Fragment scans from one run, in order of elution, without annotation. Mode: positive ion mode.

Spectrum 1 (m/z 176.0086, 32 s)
Peak m/z	I(rel)
77.0008	0.147
86.0015	0.540
87.9959	0.103
95.0082	1.000
95.0700	0.063
96.0010	0.147
104.0158	0.354
107.9964	0.056
108.0145	0.062
108.9938	0.104
116.0056	0.349
125.0102	0.260
140.0235	0.066
146.0055	0.060

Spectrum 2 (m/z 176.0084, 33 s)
Peak m/z	I(rel)
76.9962	0.076
77.9859	0.033
86.0030	0.492
86.9933	0.089
88.0002	0.042
95.0078	1.000
95.9997	0.151
104.0136	0.300
110.9994	0.034
116.0045	0.220
120.9595	0.029
125.0095	0.129
143.1901	0.036
146.0071	0.110

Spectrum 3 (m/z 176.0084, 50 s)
Peak m/z	I(rel)
76.9932	0.071
77.9830	0.167
86.0021	0.375
86.9907	0.135
95.0089	1.000
95.0439	0.065
95.9977	0.063
96.9952	0.069
104.0141	0.572
106.9981	0.093
116.0047	0.949
116.0273	0.103
125.0060	0.057
146.0074	0.175

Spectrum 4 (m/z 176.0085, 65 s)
Peak m/z	I(rel)
76.9911	0.102
81.9981	0.062
82.9668	0.084
86.0034	0.310
86.9936	0.223
95.0089	1.000
96.0047	0.114
104.0156	0.252
108.9959	0.055
116.0066	0.285
116.9949	0.049
125.0100	0.234
142.1557	0.043
146.0036	0.064

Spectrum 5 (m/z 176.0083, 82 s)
Peak m/z	I(rel)
76.9972	0.122
85.9802	0.097
86.0038	0.350
86.9933	0.213
87.9885	0.087
95.0078	1.000
96.0080	0.091
104.0119	0.488
107.0013	0.197
107.9974	0.100
116.0058	0.644
119.9995	0.115
125.0108	0.226
146.0078	0.203

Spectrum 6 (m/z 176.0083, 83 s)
Peak m/z	I(rel)
76.9981	0.143
77.9938	0.073
79.0223	0.060
86.0033	0.405
87.0014	0.083
95.0093	1.000
96.0004	0.321
97.9958	0.049
104.0132	0.422
107.0005	0.133
116.0077	0.287
125.0112	0.107
137.0031	0.052
146.0082	0.103

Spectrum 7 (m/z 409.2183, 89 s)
Peak m/z	I(rel)
72.0811	1.000
100.0757	0.522
134.0146	0.055
149.1301	0.085
159.0047	0.065
264.1451	0.194
274.1308	0.034
292.1427	0.090
302.1196	0.049
373.1966	0.054
391.2128	0.499

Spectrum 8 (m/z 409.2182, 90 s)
Peak m/z	I(rel)
72.0798	0.974
79.0244	0.070
100.0741	0.308
111.0501	0.050
118.0895	0.116
128.0694	0.057
129.0565	0.072
162.9753	0.057
248.9720	0.076
292.1414	0.186
293.1413	0.054
302.1233	0.150
391.2112	0.140
409.2213	1.000

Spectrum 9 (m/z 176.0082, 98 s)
Peak m/z	I(rel)
75.0328	0.054
86.0017	0.599
86.0698	0.064
86.9908	0.133
94.9858	0.041
95.0091	1.000
95.9970	0.053
104.0136	0.453
105.0103	0.056
107.0005	0.143
108.9934	0.066
116.0054	0.372
125.0109	0.048
134.0171	0.038

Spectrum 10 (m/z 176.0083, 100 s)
Peak m/z	I(rel)
76.9973	0.134
77.9904	0.133
85.9828	0.074
86.0033	0.360
86.9828	0.101
95.0095	1.000
95.9997	0.141
104.0148	0.315
116.0068	0.378
116.9984	0.056
124.9939	0.059
125.0110	0.148
137.0000	0.065
146.0095	0.177

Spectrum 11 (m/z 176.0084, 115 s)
Peak m/z	I(rel)
76.9983	0.257
77.9910	0.088
82.9695	0.086
86.0025	0.773
86.9958	0.302
95.0084	1.000
96.0060	0.140
99.9905	0.070
104.0142	0.918
106.9970	0.093
108.0103	0.097
116.0062	0.400
125.0103	0.153
146.0075	0.125

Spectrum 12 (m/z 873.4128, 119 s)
Peak m/z	I(rel)
72.0807	0.090
100.0752	1.000
111.0430	0.118
128.0711	0.356
129.0542	0.053
165.0784	0.095
274.1294	0.186
292.1397	0.175
391.2065	0.068
401.1943	0.428
402.1954	0.067
419.2032	0.597
420.2100	0.093
437.2161	0.052

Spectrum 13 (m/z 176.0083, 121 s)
Peak m/z	I(rel)
76.9956	0.106
77.9935	0.043
86.0038	0.555
86.9952	0.137
88.0007	0.054
95.0092	1.000
95.9973	0.061
104.0149	0.339
106.9997	0.056
116.0052	0.362
116.9947	0.035
126.0122	0.064
129.0082	0.043
146.0094	0.062

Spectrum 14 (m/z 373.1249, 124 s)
Peak m/z	I(rel)
98.0630	0.151
105.1327	0.070
116.9942	0.084
131.0521	0.062
140.0726	0.066
144.0672	0.083
169.0613	0.075
175.0396	0.107
176.0259	0.068
205.0476	0.093
219.0665	1.000
227.0322	0.379
228.0962	0.093
373.1248	0.303

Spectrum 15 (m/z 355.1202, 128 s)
Peak m/z	I(rel)
79.0204	0.181
103.0540	0.083
131.0486	0.681
145.0620	0.059
147.0471	0.088
159.0404	0.064
161.0609	0.051
175.0391	0.089
189.0560	1.000
201.0570	0.066
203.0249	0.091
203.0723	0.138
205.0513	0.177
231.1028	0.336

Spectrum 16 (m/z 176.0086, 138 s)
Peak m/z	I(rel)
76.9988	0.045
86.0008	0.274
87.0010	0.110
95.0100	1.000
96.0049	0.140
97.9965	0.046
102.9512	0.058
104.0146	0.284
106.9987	0.074
116.0050	0.368
117.0058	0.070
125.0128	0.060
137.0064	0.083
146.0072	0.090

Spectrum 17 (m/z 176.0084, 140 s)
Peak m/z	I(rel)
76.9972	0.142
77.9883	0.044
79.0205	0.043
86.0032	0.338
86.9966	0.182
88.9995	0.038
95.0093	1.000
95.9977	0.141
98.0051	0.040
98.8533	0.034
104.0155	0.293
107.0145	0.074
116.0072	0.355
117.0052	0.051

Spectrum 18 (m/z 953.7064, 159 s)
Peak m/z	I(rel)
81.0670	0.324
95.0853	0.453
107.0873	0.277
119.0836	0.350
127.1107	0.310
135.1169	0.793
149.1320	0.410
153.1292	0.295
161.1341	0.433
189.1638	0.315
203.1849	0.306
629.5677	1.000
630.5727	0.363
647.5761	0.597

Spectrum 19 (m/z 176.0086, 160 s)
Peak m/z	I(rel)
86.0032	0.531
86.9947	0.144
95.0100	1.000
96.0024	0.153
99.0056	0.044
103.9849	0.051
104.0159	0.566
105.0089	0.080
107.0005	0.041
109.0230	0.054
116.0060	0.305
125.0115	0.204
137.0037	0.045
146.0062	0.050

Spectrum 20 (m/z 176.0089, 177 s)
Peak m/z	I(rel)
77.0015	0.092
79.0193	0.062
86.0051	0.306
86.9930	0.102
95.0092	1.000
95.9975	0.066
97.9944	0.055
104.0136	0.062
105.0126	0.063
107.0014	0.173
115.9756	0.063
116.0063	0.292
116.9947	0.054
125.0098	0.106

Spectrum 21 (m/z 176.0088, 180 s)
Peak m/z	I(rel)
76.9971	0.151
86.0025	0.501
86.9919	0.078
88.0791	0.034
94.8890	0.042
95.0087	1.000
96.0059	0.125
97.0044	0.083
104.0143	0.619
109.0205	0.079
116.0026	0.231
125.0112	0.184
146.0042	0.086

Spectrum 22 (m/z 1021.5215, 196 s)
Peak m/z	I(rel)
187.1106	0.066
227.1056	0.056
243.1439	0.060
259.1338	0.072
261.1489	0.688
262.1535	0.162
457.2388	0.089
475.2467	0.360
476.2456	0.077
493.2594	1.000
494.2647	0.324
495.2677	0.086
511.2692	0.121
512.2649	0.059

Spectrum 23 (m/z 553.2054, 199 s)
Peak m/z	I(rel)
109.0641	0.237
137.0602	0.212
163.0736	0.194
185.0951	0.248
219.0311	0.219
219.0659	0.348
259.0987	0.327
269.0477	0.224
275.0926	1.000
335.1183	0.201
351.1217	0.211
477.1938	0.297
478.1985	0.200
507.2011	0.294

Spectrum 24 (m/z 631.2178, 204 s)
Peak m/z	I(rel)
79.0196	0.176
97.0633	0.108
145.0686	0.090
175.0759	0.140
177.0570	0.103
185.0981	0.187
195.0844	0.100
203.1099	0.148
213.0866	0.147
217.0904	0.114
231.0989	0.159
259.0987	1.000
260.1039	0.140
275.0915	0.093

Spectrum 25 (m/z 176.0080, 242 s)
Peak m/z	I(rel)
77.0012	0.095
80.0544	0.104
86.0038	0.814
86.0987	0.088
87.0003	0.135
87.0754	0.087
88.9384	0.082
95.0090	1.000
96.0106	0.191
100.0266	0.095
102.9511	0.071
104.0149	0.396
107.0574	0.087
116.0067	0.325

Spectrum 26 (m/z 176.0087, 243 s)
Peak m/z	I(rel)
76.9980	0.234
77.9901	0.161
86.0032	0.661
86.9950	0.330
95.0078	0.548
100.0781	0.081
102.9498	0.087
104.0151	1.000
107.0013	0.238
116.0071	0.276
116.1249	0.076
118.0026	0.090
137.0037	0.208
146.0074	0.088

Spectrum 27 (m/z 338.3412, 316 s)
Peak m/z	I(rel)
81.0683	0.552
85.1010	0.365
86.0942	0.402
97.0646	0.728
97.1019	0.556
100.0752	0.688
109.0989	0.430
125.0957	0.455
125.9900	0.401
149.1261	0.479
167.1377	0.412
184.1718	0.376
303.3032	1.000
321.3203	0.953

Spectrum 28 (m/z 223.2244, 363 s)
Peak m/z	I(rel)
81.0694	0.222
82.0728	0.137
94.0593	0.116
94.0739	0.154
96.0910	0.115
105.0484	0.213
105.0673	0.201
107.0793	0.103
108.0922	0.202
114.9473	0.107
122.1048	0.182
135.1174	0.130
136.1223	0.159
150.1342	1.000

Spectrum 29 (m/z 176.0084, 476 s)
Peak m/z	I(rel)
76.9980	0.078
86.0030	0.424
86.9909	0.101
90.0019	0.037
95.0086	1.000
96.0018	0.050
97.0032	0.032
104.0134	0.403
116.0047	0.328
116.9960	0.036
125.0100	0.195
126.0080	0.039
136.9999	0.050
146.0076	0.111

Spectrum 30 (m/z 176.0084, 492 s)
Peak m/z	I(rel)
76.9974	0.083
77.9891	0.060
86.0041	0.577
86.9935	0.161
95.0093	1.000
95.9895	0.041
98.9870	0.031
104.0137	0.347
108.9963	0.027
116.0077	0.296
117.0022	0.053
125.0111	0.080
136.9584	0.022
152.9934	0.021

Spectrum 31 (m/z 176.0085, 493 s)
Peak m/z	I(rel)
76.9962	0.048
77.9883	0.095
86.0035	0.373
86.9035	0.053
86.9908	0.068
94.9864	0.059
95.0102	1.000
95.9992	0.082
104.0160	0.430
107.0011	0.065
108.0135	0.046
116.0060	0.314
125.0091	0.110
146.0078	0.085

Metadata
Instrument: Maxis II HD Bruker q-TOF
Study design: A spectral library of natural product standards from the NIH NGC collection, analysed by untargeted LC-MS/MS in positive ionization mode. Each run is a pooled well of pure compounds from a 96-well plate, so there are no experimental groups to compare.
Run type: standard
Dataset: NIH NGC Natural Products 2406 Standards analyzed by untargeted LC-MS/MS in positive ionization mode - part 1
